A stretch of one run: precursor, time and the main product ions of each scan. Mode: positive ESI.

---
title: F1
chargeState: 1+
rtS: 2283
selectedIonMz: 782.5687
mz_values: [184.004, 392.331, 597.721, 599.593, 641.663, 658.755, 721.585, 722.657, 723.617, 724.428, 739.616, 764.611]
intensity_values: [100, 1, 1, 10, 19, 1, 1, 7, 45, 2, 2, 13]

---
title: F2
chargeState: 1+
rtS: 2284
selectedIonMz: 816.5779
mz_values: [184.011, 341.410, 631.815, 642.493, 657.625, 675.669, 676.705, 739.635, 755.688, 757.558, 780.793, 782.756, 798.700, 799.663]
intensity_values: [31, 4, 6, 4, 4, 21, 5, 4, 4, 10, 10, 18, 100, 4]

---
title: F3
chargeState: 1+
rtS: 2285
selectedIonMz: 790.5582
mz_values: [183.992, 591.537, 605.644, 648.793, 649.646, 650.557, 690.563, 731.691, 747.637, 754.723, 756.638, 758.669, 772.711, 773.725]
intensity_values: [20, 3, 100, 2, 14, 7, 4, 8, 6, 16, 29, 2, 90, 3]

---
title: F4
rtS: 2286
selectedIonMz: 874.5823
mz_values: [184.043, 633.642, 648.556, 689.828, 701.659, 702.680, 714.713, 728.658, 730.652, 739.638, 740.706, 756.590, 824.785, 856.641]
intensity_values: [38, 20, 15, 24, 28, 76, 93, 100, 26, 29, 16, 26, 15, 44]

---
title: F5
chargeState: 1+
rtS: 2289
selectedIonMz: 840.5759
mz_values: [184.054, 478.440, 502.396, 584.533, 654.823, 655.717, 699.729, 781.428, 782.687, 797.727, 804.665, 806.854, 808.742, 822.636]
intensity_values: [14, 6, 6, 6, 6, 100, 16, 79, 11, 7, 13, 8, 6, 87]

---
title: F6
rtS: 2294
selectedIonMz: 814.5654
mz_values: [184.080, 341.378, 461.319, 629.606, 655.614, 673.644, 754.680, 755.617, 771.574, 778.615, 780.702, 795.907, 796.606, 797.647]
intensity_values: [59, 17, 9, 81, 20, 67, 11, 65, 9, 23, 8, 8, 100, 11]

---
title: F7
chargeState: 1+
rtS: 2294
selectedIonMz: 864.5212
mz_values: [95.086, 117.939, 173.081, 184.073, 274.018, 341.304, 439.341, 578.169, 681.501, 719.457, 739.969, 763.836, 779.324, 805.499]
intensity_values: [6, 5, 9, 98, 6, 34, 100, 6, 21, 25, 6, 8, 6, 7]

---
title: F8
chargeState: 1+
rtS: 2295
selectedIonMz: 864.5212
mz_values: [341.329, 439.387, 453.485, 463.385, 485.536, 509.356, 562.507, 580.432, 599.695, 698.539, 706.570, 719.753, 805.743, 846.699]
intensity_values: [69, 100, 17, 15, 30, 38, 17, 24, 20, 35, 16, 35, 44, 44]

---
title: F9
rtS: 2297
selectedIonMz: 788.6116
mz_values: [184.007, 185.033, 352.360, 603.675, 634.723, 647.519, 648.336, 664.713, 665.740, 729.593, 730.752, 745.684, 770.695, 771.705]
intensity_values: [100, 6, 3, 90, 3, 47, 4, 3, 4, 23, 3, 4, 41, 10]

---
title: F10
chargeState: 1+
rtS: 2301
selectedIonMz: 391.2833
mz_values: [113.020, 148.966, 166.993, 260.976, 279.120, 331.308, 373.459]
intensity_values: [21, 100, 20, 13, 80, 2, 5]

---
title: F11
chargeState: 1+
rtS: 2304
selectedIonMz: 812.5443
mz_values: [184.128, 208.060, 341.395, 572.487, 627.695, 671.641, 724.601, 735.632, 752.832, 753.664, 754.691, 780.730, 794.703, 795.656]
intensity_values: [52, 9, 7, 8, 100, 30, 15, 18, 25, 80, 10, 24, 88, 18]

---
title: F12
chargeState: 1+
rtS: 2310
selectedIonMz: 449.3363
mz_values: [295.194, 305.334, 356.856, 363.351, 389.206, 393.330, 407.306, 417.459, 420.700, 431.508, 432.518, 439.843, 440.682, 444.345]
intensity_values: [5, 9, 6, 6, 21, 20, 5, 11, 6, 100, 13, 6, 12, 10]

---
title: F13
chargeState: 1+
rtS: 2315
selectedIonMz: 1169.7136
mz_values: [414.341, 699.374, 782.595, 790.574, 804.683, 844.643, 907.350, 997.685, 1004.767, 1056.061, 1091.406, 1095.662, 1119.519, 1152.028]
intensity_values: [51, 61, 53, 26, 68, 54, 22, 32, 37, 42, 100, 23, 42, 84]

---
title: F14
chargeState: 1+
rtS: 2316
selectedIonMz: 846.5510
mz_values: [184.008, 594.471, 640.521, 654.510, 661.829, 663.758, 705.089, 705.812, 787.632, 796.719, 803.450, 810.863, 814.622, 828.806]
intensity_values: [14, 100, 93, 33, 13, 3, 2, 4, 35, 2, 4, 2, 3, 5]

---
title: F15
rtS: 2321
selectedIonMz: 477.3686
mz_values: [245.211, 362.749, 370.777, 385.207, 399.908, 415.458, 417.508, 419.460, 427.446, 439.086, 439.936, 457.005, 459.478, 460.459]
intensity_values: [10, 18, 24, 11, 13, 12, 23, 20, 17, 12, 11, 18, 70, 100]

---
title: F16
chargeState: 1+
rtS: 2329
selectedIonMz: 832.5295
mz_values: [341.313, 519.499, 531.571, 545.554, 573.572, 642.480, 647.659, 654.555, 672.515, 686.596, 691.631, 773.518, 800.657, 814.676]
intensity_values: [52, 86, 19, 20, 23, 100, 42, 16, 19, 16, 40, 26, 14, 52]

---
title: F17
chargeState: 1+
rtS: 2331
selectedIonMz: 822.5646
mz_values: [184.003, 518.277, 582.565, 637.802, 639.778, 670.306, 681.725, 723.709, 763.653, 764.724, 779.777, 786.888, 788.635, 804.703]
intensity_values: [28, 2, 3, 4, 14, 2, 9, 3, 100, 2, 6, 2, 2, 28]

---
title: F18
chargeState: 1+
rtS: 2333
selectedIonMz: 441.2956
mz_values: [191.128, 269.232, 283.286, 287.350, 315.258, 323.394, 354.197, 375.459, 383.321, 395.368, 398.746, 413.663, 423.454, 424.394]
intensity_values: [13, 73, 21, 33, 39, 13, 20, 21, 15, 18, 21, 16, 100, 15]

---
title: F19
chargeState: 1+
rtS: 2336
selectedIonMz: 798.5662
mz_values: [184.012, 184.836, 407.326, 615.718, 639.760, 657.727, 738.771, 739.671, 740.557, 754.750, 755.751, 762.766, 780.697, 781.393]
intensity_values: [65, 3, 6, 5, 3, 15, 5, 50, 2, 2, 3, 2, 100, 6]

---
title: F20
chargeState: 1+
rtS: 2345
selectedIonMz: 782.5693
mz_values: [183.957, 184.853, 478.472, 502.557, 542.374, 544.449, 597.597, 598.666, 599.645, 623.640, 641.650, 722.620, 723.577, 764.639]
intensity_values: [100, 2, 2, 2, 23, 2, 2, 2, 11, 2, 26, 8, 54, 38]

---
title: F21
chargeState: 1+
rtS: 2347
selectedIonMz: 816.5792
mz_values: [183.991, 184.970, 392.373, 548.509, 631.657, 666.565, 675.682, 716.668, 757.573, 764.566, 766.708, 780.650, 782.577, 798.647]
intensity_values: [53, 9, 19, 6, 21, 7, 19, 6, 28, 9, 6, 10, 19, 100]

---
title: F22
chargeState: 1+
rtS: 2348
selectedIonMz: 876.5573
mz_values: [577.718, 691.705, 703.678, 704.688, 716.608, 730.664, 758.661, 759.634, 789.728, 816.748, 818.744, 844.677, 858.628, 859.866]
intensity_values: [43, 39, 38, 53, 91, 100, 60, 45, 66, 37, 31, 35, 67, 55]

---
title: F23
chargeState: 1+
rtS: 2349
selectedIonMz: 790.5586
mz_values: [184.006, 185.075, 480.422, 550.359, 591.511, 605.679, 649.661, 650.575, 731.599, 747.659, 754.712, 756.613, 772.698, 773.691]
intensity_values: [17, 3, 2, 2, 2, 100, 9, 2, 8, 4, 3, 11, 27, 3]

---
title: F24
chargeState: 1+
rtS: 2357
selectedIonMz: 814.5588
mz_values: [184.010, 364.413, 629.637, 673.656, 674.593, 737.639, 755.612, 770.723, 771.708, 778.627, 780.736, 782.730, 796.643, 797.731]
intensity_values: [43, 7, 72, 23, 6, 11, 45, 8, 7, 15, 16, 7, 100, 6]

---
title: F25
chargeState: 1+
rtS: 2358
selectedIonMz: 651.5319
mz_values: [184.092, 197.202, 201.155, 211.211, 237.135, 267.281, 341.350, 367.402, 395.365, 580.885, 593.585, 604.809, 619.595, 633.590]
intensity_values: [21, 11, 11, 11, 11, 16, 100, 27, 12, 16, 11, 14, 14, 18]

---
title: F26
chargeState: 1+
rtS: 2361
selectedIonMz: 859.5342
mz_values: [575.221, 599.630, 603.386, 632.241, 674.645, 718.633, 719.655, 772.658, 796.529, 799.711, 800.471, 815.674, 825.878, 841.641]
intensity_values: [10, 100, 11, 14, 26, 20, 10, 12, 12, 29, 12, 13, 11, 60]

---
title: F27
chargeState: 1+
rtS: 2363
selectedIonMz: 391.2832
mz_values: [71.034, 113.065, 148.988, 166.988, 195.150, 261.126, 277.943, 279.176, 289.231, 373.334]
intensity_values: [13, 22, 100, 22, 1, 13, 1, 95, 1, 6]

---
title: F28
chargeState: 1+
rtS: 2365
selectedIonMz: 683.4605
mz_values: [265.115, 317.763, 416.334, 429.297, 502.596, 582.441, 595.229, 625.683, 628.250, 644.887, 665.605, 666.894, 671.422, 675.180]
intensity_values: [19, 18, 19, 28, 47, 23, 18, 65, 34, 44, 100, 63, 36, 37]

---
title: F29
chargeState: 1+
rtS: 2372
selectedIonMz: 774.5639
mz_values: [184.026, 185.129, 339.376, 516.462, 518.486, 534.498, 545.426, 563.335, 633.582, 674.834, 738.758, 740.744, 756.719, 757.804]
intensity_values: [58, 3, 2, 7, 4, 19, 7, 10, 17, 3, 8, 29, 100, 4]

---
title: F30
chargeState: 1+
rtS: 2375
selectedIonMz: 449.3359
mz_values: [123.125, 146.940, 193.059, 241.735, 289.170, 291.247, 355.835, 389.102, 393.272, 403.491, 407.406, 420.392, 432.510, 433.450]
intensity_values: [42, 26, 25, 37, 30, 50, 46, 100, 28, 31, 54, 37, 46, 28]

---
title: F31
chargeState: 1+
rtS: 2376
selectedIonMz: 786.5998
mz_values: [184.024, 185.010, 518.480, 522.583, 601.673, 613.620, 627.651, 645.735, 727.761, 743.162, 743.816, 768.697, 769.653, 777.925]
intensity_values: [100, 3, 2, 2, 6, 2, 3, 22, 3, 2, 5, 25, 4, 2]

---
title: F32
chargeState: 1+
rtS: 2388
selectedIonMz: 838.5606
mz_values: [184.051, 652.753, 653.720, 654.662, 669.547, 697.654, 750.636, 778.660, 779.758, 780.657, 795.668, 804.666, 806.777, 820.676]
intensity_values: [14, 7, 100, 7, 7, 15, 7, 10, 73, 10, 17, 8, 15, 54]

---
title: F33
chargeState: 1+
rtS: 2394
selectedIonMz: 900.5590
mz_values: [303.053, 601.994, 648.430, 780.815, 810.664, 813.732, 815.869, 840.598, 841.732, 842.764, 868.923, 871.054, 882.658, 883.845]
intensity_values: [16, 21, 18, 60, 46, 27, 24, 100, 29, 63, 18, 30, 63, 29]

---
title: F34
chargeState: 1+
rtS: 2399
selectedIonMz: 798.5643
mz_values: [184.039, 392.324, 407.374, 530.389, 558.485, 578.527, 615.692, 657.620, 738.561, 739.627, 762.675, 764.599, 780.709, 781.503]
intensity_values: [93, 5, 3, 3, 3, 3, 7, 36, 6, 38, 5, 3, 100, 3]

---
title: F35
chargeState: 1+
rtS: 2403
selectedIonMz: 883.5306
mz_values: [293.237, 311.282, 313.293, 367.296, 623.598, 627.253, 697.885, 698.646, 755.575, 765.655, 779.627, 798.592, 823.615, 865.756]
intensity_values: [6, 4, 15, 14, 100, 3, 3, 11, 4, 3, 3, 5, 3, 13]

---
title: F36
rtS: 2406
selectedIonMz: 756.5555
mz_values: [183.999, 184.777, 337.310, 393.339, 516.378, 573.685, 615.618, 657.260, 695.483, 697.672, 698.669, 713.419, 738.629, 739.580]
intensity_values: [100, 4, 4, 4, 8, 11, 80, 6, 4, 64, 6, 5, 51, 4]

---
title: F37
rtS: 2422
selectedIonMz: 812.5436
mz_values: [184.039, 208.025, 605.829, 627.766, 629.761, 671.796, 714.772, 724.708, 751.577, 752.806, 753.785, 769.746, 780.747, 794.652]
intensity_values: [55, 9, 8, 100, 7, 15, 7, 7, 7, 34, 44, 7, 27, 38]

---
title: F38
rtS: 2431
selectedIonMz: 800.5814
mz_values: [184.014, 185.055, 341.394, 534.497, 559.476, 641.776, 659.713, 682.589, 700.687, 741.744, 757.494, 764.729, 766.686, 782.683]
intensity_values: [31, 3, 4, 3, 6, 5, 16, 77, 8, 8, 3, 15, 10, 100]

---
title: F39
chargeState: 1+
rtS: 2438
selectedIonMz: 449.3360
mz_values: [197.162, 290.283, 300.233, 307.344, 321.230, 353.435, 381.064, 383.945, 389.397, 391.451, 393.361, 424.174, 431.432, 433.135]
intensity_values: [9, 11, 8, 7, 9, 9, 18, 10, 28, 12, 16, 7, 100, 8]

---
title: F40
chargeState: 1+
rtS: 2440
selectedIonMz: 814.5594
mz_values: [183.992, 198.960, 608.477, 629.648, 634.613, 673.634, 737.737, 755.599, 771.697, 778.686, 780.765, 796.036, 796.710, 797.727]
intensity_values: [34, 5, 8, 72, 8, 21, 9, 74, 6, 11, 14, 7, 100, 7]

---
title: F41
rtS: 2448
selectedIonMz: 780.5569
mz_values: [184.026, 184.837, 389.394, 480.419, 517.536, 540.450, 557.711, 597.617, 639.616, 682.679, 721.608, 722.634, 762.023, 762.680]
intensity_values: [48, 1, 2, 2, 3, 6, 3, 16, 33, 2, 100, 5, 3, 39]

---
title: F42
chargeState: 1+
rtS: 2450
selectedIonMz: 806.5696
mz_values: [184.042, 566.385, 621.617, 623.664, 665.695, 745.701, 746.722, 747.644, 748.802, 763.828, 774.623, 788.728, 789.673, 797.571]
intensity_values: [66, 7, 10, 20, 20, 5, 12, 100, 18, 5, 13, 71, 6, 4]

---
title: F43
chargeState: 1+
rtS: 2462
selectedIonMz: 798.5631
mz_values: [183.987, 392.435, 407.299, 540.381, 558.391, 578.537, 615.656, 618.605, 657.705, 739.615, 762.739, 764.814, 780.646, 781.339]
intensity_values: [46, 7, 7, 6, 20, 7, 7, 7, 12, 71, 8, 11, 100, 6]

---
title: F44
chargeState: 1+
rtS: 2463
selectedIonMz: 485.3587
mz_values: [353.423, 362.990, 386.825, 425.420, 426.430, 427.404, 440.518, 445.447, 449.447, 457.561, 458.418, 467.550, 468.480, 473.784]
intensity_values: [12, 8, 11, 45, 22, 21, 12, 9, 9, 16, 17, 100, 29, 11]

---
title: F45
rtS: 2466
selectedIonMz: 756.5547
mz_values: [183.989, 337.317, 480.477, 516.482, 570.540, 573.571, 615.565, 617.362, 657.314, 697.573, 698.532, 720.665, 738.751, 739.851]
intensity_values: [100, 2, 2, 8, 2, 5, 32, 2, 5, 41, 3, 2, 16, 2]

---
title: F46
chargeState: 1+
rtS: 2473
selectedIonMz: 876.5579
mz_values: [577.636, 603.697, 624.151, 664.580, 783.547, 788.503, 789.656, 799.628, 802.702, 816.654, 840.652, 844.826, 858.675, 859.746]
intensity_values: [53, 32, 100, 17, 20, 18, 36, 19, 20, 33, 17, 18, 75, 21]

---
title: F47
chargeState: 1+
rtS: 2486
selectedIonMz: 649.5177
mz_values: [171.071, 185.144, 197.178, 201.129, 209.190, 211.082, 265.271, 293.192, 339.350, 363.412, 367.303, 572.692, 631.572, 632.699]
intensity_values: [17, 12, 12, 9, 12, 14, 28, 12, 100, 16, 9, 10, 10, 19]

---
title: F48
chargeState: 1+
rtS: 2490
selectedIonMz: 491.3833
mz_values: [136.104, 375.375, 387.729, 393.446, 405.367, 409.352, 414.789, 435.301, 441.764, 448.486, 455.439, 473.469, 474.524, 482.858]
intensity_values: [12, 10, 9, 9, 11, 14, 16, 11, 13, 14, 23, 100, 28, 18]

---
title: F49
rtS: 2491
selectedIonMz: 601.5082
mz_values: [203.069, 204.155, 269.249, 270.319, 271.280, 313.250, 314.282, 315.277, 341.381, 369.383, 471.324, 489.366, 583.674, 584.643]
intensity_values: [3, 2, 3, 5, 4, 53, 100, 52, 4, 2, 21, 3, 3, 5]

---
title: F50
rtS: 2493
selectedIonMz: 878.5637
mz_values: [286.953, 552.596, 605.749, 623.394, 679.616, 701.591, 717.693, 791.742, 818.716, 819.666, 842.633, 860.154, 861.067, 861.919]
intensity_values: [100, 10, 17, 16, 10, 8, 10, 15, 25, 17, 9, 23, 22, 18]

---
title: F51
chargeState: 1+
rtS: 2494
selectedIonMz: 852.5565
mz_values: [184.076, 577.339, 660.509, 663.615, 667.695, 693.349, 725.042, 767.832, 792.506, 793.666, 802.655, 809.783, 820.656, 834.657]
intensity_values: [26, 10, 25, 15, 96, 10, 14, 21, 27, 42, 13, 17, 20, 100]

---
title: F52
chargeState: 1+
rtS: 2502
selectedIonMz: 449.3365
mz_values: [259.304, 290.078, 337.208, 368.930, 383.339, 391.234, 413.426, 419.762, 428.479, 431.509, 432.706, 439.270, 440.498, 445.401]
intensity_values: [15, 23, 15, 16, 16, 17, 28, 18, 15, 100, 16, 18, 27, 28]

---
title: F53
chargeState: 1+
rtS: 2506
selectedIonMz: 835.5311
mz_values: [125.000, 184.073, 185.077, 186.785, 255.207, 430.862, 492.209, 500.388, 562.722, 586.794, 652.602, 659.963, 661.857, 799.028]
intensity_values: [4, 100, 11, 3, 3, 4, 4, 3, 3, 4, 21, 4, 4, 3]

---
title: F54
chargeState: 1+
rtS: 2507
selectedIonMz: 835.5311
mz_values: [184.068, 479.314, 497.411, 575.766, 579.408, 650.739, 652.895, 761.524, 763.820, 776.775, 792.760, 803.810, 817.052, 817.817]
intensity_values: [16, 30, 10, 39, 11, 61, 8, 14, 11, 100, 8, 33, 8, 34]

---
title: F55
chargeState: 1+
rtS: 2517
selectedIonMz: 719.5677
mz_values: [183.989, 437.339, 447.432, 463.340, 465.369, 480.278, 546.175, 578.610, 595.592, 613.340, 621.566, 661.633, 701.626, 702.588]
intensity_values: [31, 2, 2, 3, 100, 5, 1, 3, 2, 2, 4, 1, 36, 3]

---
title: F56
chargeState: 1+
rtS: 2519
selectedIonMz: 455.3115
mz_values: [171.065, 269.281, 309.132, 315.279, 326.388, 329.225, 368.386, 382.938, 395.433, 397.344, 411.434, 413.356, 438.519, 447.192]
intensity_values: [16, 15, 17, 83, 18, 100, 16, 18, 15, 20, 16, 33, 74, 28]

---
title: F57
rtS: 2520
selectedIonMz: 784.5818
mz_values: [183.982, 185.046, 186.073, 375.407, 502.423, 599.578, 601.753, 643.631, 725.073, 725.743, 726.929, 752.686, 766.608, 767.641]
intensity_values: [100, 3, 1, 1, 2, 19, 3, 9, 4, 8, 1, 1, 28, 5]

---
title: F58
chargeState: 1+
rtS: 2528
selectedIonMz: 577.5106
mz_values: [237.227, 239.222, 240.305, 247.313, 263.271, 264.258, 265.203, 319.319, 320.303, 321.340, 503.580, 515.832, 559.625, 569.015]
intensity_values: [16, 74, 22, 36, 20, 24, 100, 24, 57, 30, 17, 16, 48, 61]

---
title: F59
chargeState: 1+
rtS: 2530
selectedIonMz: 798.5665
mz_values: [184.024, 435.364, 459.379, 460.327, 558.411, 639.662, 642.499, 657.716, 722.723, 739.669, 762.590, 764.748, 780.638, 781.616]
intensity_values: [32, 6, 8, 5, 13, 5, 7, 42, 4, 30, 5, 7, 100, 7]

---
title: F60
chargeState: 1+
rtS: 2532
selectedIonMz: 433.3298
mz_values: [85.064, 99.067, 127.026, 141.092, 148.997, 167.088, 275.143, 289.206, 293.215, 307.242, 321.111, 323.036, 415.507, 416.421]
intensity_values: [53, 20, 81, 90, 14, 3, 99, 100, 34, 26, 4, 2, 5, 3]

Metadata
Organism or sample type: Papio anubis
Mass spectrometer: LTQ Orbitrap Velos (Thermo Scientific)
Study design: Study of how moderate maternal nutrient restriction causing intrauterine growth restriction affects fetal baboon cardiac tissue. Lipidomics of fetal heart tissue was done, with fetuses from control-fed or 70% diet-restricted mothers.
Preparation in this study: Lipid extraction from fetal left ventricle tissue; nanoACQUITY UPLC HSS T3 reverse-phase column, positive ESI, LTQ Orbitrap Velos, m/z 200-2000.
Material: fetal cardiac tissue
Dataset: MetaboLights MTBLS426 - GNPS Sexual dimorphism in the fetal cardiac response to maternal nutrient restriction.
